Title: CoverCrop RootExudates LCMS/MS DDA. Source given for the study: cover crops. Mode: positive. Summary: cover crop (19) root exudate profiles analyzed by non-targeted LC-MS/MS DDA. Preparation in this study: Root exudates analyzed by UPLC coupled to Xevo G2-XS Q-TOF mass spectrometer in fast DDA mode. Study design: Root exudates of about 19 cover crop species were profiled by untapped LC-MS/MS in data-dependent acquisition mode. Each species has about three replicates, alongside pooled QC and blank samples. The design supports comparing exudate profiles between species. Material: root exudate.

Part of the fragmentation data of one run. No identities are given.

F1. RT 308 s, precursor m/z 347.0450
306.142 1814 | 306.128 1940 | 265.154 2654 | 248.164 2117 | 229.055 1832 | 207.072 2070 | 207.064 5591 | 171.009 1851 | 149.028 10000 | 149.019 5439

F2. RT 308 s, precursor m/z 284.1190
222.153 2771 | 150.026 3677 | 149.025 2446 | 140.070 3035 | 123.048 6011 | 122.065 10000 | 122.057 7437 | 83.089 3545 | 79.055 3960 | 77.041 7710

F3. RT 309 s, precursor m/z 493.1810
357.152 284 | 265.105 359 | 262.154 464 | 262.137 638 | 261.161 364 | 261.134 10000 | 207.073 468 | 177.105 322 | 152.117 511 | 107.084 293

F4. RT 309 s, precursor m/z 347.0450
325.169 2646 | 307.158 8081 | 265.160 5439 | 229.049 3936 | 207.067 5874 | 171.003 2266 | 149.030 6938 | 149.022 10000 | 95.089 1938 | 91.056 1992

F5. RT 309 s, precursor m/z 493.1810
476.275 708 | 463.339 490 | 457.267 501 | 436.207 555 | 381.140 490 | 278.142 581 | 261.131 10000 | 244.234 479 | 149.030 523 | 104.111 566

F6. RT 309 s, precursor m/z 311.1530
293.174 4545 | 212.166 6299 | 212.078 4797 | 194.161 5935 | 161.071 8240 | 161.061 10000 | 135.045 4433 | 130.050 9026 | 125.101 7473 | 112.087 4545

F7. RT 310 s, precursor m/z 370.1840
370.181 911 | 310.179 1398 | 251.104 957 | 193.140 1372 | 192.139 10000 | 149.024 1141 | 114.094 934 | 112.108 968 | 110.064 1190 | 110.058 966

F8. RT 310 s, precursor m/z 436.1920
436.196 5461 | 413.199 5951 | 387.173 5951 | 298.244 5292 | 264.170 4713 | 263.151 4958 | 217.106 4713 | 181.102 6036 | 175.076 10000 | 112.115 7358

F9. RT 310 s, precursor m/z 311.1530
229.108 3694 | 212.163 8457 | 194.154 3813 | 161.064 10000 | 157.982 3156 | 130.047 3482 | 117.079 3395 | 114.093 3520 | 112.071 3574 | 107.048 3574

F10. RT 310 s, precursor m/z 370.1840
288.142 2546 | 234.160 1954 | 192.139 10000 | 191.074 2084 | 149.025 2263 | 114.098 2344 | 114.091 2690 | 110.061 2272 | 109.100 2393 | 100.110 2830

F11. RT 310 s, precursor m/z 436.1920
401.230 6743 | 392.162 3945 | 354.088 3818 | 315.117 3569 | 315.105 10000 | 256.073 7700 | 252.206 4963 | 217.109 4424 | 208.077 4072 | 95.091 6870

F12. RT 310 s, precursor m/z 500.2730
482.290 2096 | 464.279 4324 | 422.252 10000 | 398.255 2788 | 293.218 5122 | 283.197 1764 | 214.084 3474 | 211.134 7559 | 196.072 1804 | 127.050 1993

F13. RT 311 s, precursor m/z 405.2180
365.197 10000 | 347.185 2203 | 341.105 1068 | 307.159 1149 | 229.171 1081 | 206.131 821 | 184.095 876 | 143.053 930 | 114.096 962 | 87.044 1272

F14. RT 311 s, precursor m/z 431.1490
415.729 4351 | 415.710 3253 | 397.159 3984 | 374.692 2968 | 334.699 4148 | 328.284 10000 | 303.156 2643 | 247.183 3009 | 213.092 4066 | 110.071 2968

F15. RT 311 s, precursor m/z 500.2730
482.286 3511 | 464.284 5439 | 423.257 2812 | 422.256 10000 | 314.172 3027 | 293.212 8252 | 211.135 8516 | 211.128 3645 | 172.071 3438 | 135.077 2920

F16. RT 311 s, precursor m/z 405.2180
388.171 2729 | 387.177 5167 | 365.193 10000 | 347.190 2729 | 265.149 2915 | 262.967 2852 | 239.139 2935 | 229.115 3142 | 184.105 4505 | 135.078 2852

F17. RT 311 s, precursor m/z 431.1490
415.706 4315 | 350.203 4164 | 334.696 4589 | 329.289 7878 | 328.286 10000 | 310.263 7125 | 292.273 4452 | 226.157 8562 | 125.125 4247 | 100.112 3905

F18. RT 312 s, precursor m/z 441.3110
370.277 2693 | 370.258 8308 | 314.288 2610 | 297.247 3068 | 256.192 6752 | 244.206 3318 | 228.162 2563 | 227.175 3136 | 210.150 10000 | 198.145 3273

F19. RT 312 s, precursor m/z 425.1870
407.259 10000 | 324.269 5737 | 311.106 4108 | 294.131 4805 | 281.162 4961 | 240.207 4922 | 227.189 10000 | 155.130 4961 | 130.055 4805 | 114.096 4919

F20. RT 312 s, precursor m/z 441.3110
424.297 2892 | 370.260 10000 | 314.281 2511 | 238.185 2532 | 228.171 2547 | 228.160 3686 | 227.177 2811 | 210.149 5214 | 199.160 2766 | 198.149 3463

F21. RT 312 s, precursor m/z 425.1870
408.262 7575 | 407.242 5454 | 407.208 5558 | 384.030 6263 | 380.242 5758 | 343.130 10000 | 316.168 5354 | 296.146 5758 | 180.141 6974 | 149.024 5454

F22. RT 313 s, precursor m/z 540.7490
523.405 3181 | 523.386 10000 | 507.130 3662 | 341.236 3040 | 340.272 7559 | 340.260 4165 | 228.163 3594 | 227.176 5244 | 134.047 4517 | 114.091 3838

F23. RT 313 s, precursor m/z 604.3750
587.239 2157 | 573.265 5534 | 561.281 1541 | 437.227 1643 | 379.299 3904 | 253.113 2020 | 248.180 2533 | 247.181 10000 | 235.192 1541 | 122.039 1609

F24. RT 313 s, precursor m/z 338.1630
324.144 3670 | 321.255 7810 | 280.232 3376 | 278.114 6036 | 257.132 10000 | 179.071 3254 | 161.063 8886 | 146.063 2782 | 135.044 2782 | 95.095 2899

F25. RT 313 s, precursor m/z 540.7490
523.384 2024 | 439.229 2111 | 414.335 2179 | 410.307 2847 | 341.240 2771 | 340.259 5923 | 228.164 5996 | 227.175 10000 | 134.048 2471 | 114.094 6826

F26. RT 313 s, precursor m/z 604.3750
587.296 1872 | 573.272 10000 | 514.336 2127 | 437.838 1791 | 341.259 2164 | 340.211 1866 | 326.175 1717 | 247.184 1738 | 134.048 1754 | 120.089 1754

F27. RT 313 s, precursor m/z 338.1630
279.175 4304 | 259.996 4092 | 257.128 10000 | 210.117 3208 | 165.031 3541 | 165.022 3153 | 161.063 3916 | 149.145 3926 | 146.067 3097 | 107.088 3354

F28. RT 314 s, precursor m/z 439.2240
439.223 10000 | 337.051 6415 | 177.124 5256 | 160.077 7046 | 144.078 6576 | 133.089 7920 | 133.082 5832 | 112.115 6893 | 89.065 5784 | 89.059 8950

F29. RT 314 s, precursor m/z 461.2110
444.232 6667 | 421.091 10000 | 347.240 6024 | 322.251 8076 | 241.152 5129 | 212.156 5257 | 211.163 6795 | 210.164 6795 | 171.101 5510 | 141.058 6410

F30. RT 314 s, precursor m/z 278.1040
263.175 124 | 261.206 226 | 260.201 1182 | 228.173 195 | 201.047 10000 | 173.052 462 | 135.107 111 | 133.910 108 | 122.098 210 | 107.076 130
